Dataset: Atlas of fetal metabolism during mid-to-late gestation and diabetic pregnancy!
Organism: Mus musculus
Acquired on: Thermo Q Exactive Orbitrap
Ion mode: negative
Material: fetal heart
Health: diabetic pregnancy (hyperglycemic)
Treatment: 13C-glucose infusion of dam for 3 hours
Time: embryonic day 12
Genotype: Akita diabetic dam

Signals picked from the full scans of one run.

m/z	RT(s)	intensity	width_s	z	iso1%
104.0336	573	2.7e4	59	-	-
182.9264	573	2.6e4	43	-	-
265.0703	573	2.5e4	19	-	-
95.0234	573	2.2e4	40	-	-
135.0491	573	2.0e4	13	-	-
166.9738	573	1.7e4	13	-	-
388.9639	573	1.6e4	23	-	-
210.9999	573	1.5e4	16	-	-
163.0134	573	1.4e4	17	-	-
536.0659	576	1.1e5	20	1	18
319.0418	576	7.6e4	33	-	-
189.0390	576	6.1e4	20	-	-
384.0308	576	5.6e4	17	-	-
197.0188	576	5.0e4	26	-	-
182.9793	576	4.7e4	23	-	-
181.0241	576	3.0e4	67	-	-
365.0587	576	2.9e4	17	-	-
241.0104	576	2.4e4	16	-	-
135.0385	576	2.3e4	23	-	-
138.0291	576	1.9e4	13	-	-
180.5201	576	1.4e4	13	-	-
222.0141	576	1.3e4	50	-	-
88.0023	576	1.1e4	19	-	-
175.0344	579	2.4e5	16	-	-
132.0286	579	1.1e5	27	-	-
176.0378	579	9.4e4	16	-	-
489.0241	579	3.5e4	20	-	-
456.0192	579	2.9e4	13	-	-
470.0516	579	2.3e4	13	-	-
201.9800	579	2.0e4	13	-	-
99.0069	579	1.5e4	38	-	-
367.0653	579	1.5e4	13	-	-
184.9456	579	1.4e4	41	-	-
361.1489	579	1.4e4	51	-	-
519.0492	582	2.1e5	17	1	42
467.0419	582	1.4e5	16	1	28
525.0691	582	1.2e5	17	-	-
281.0030	582	1.0e5	24	1	19
402.9929	582	9.6e4	20	1	21
522.0592	582	8.5e4	17	1	51
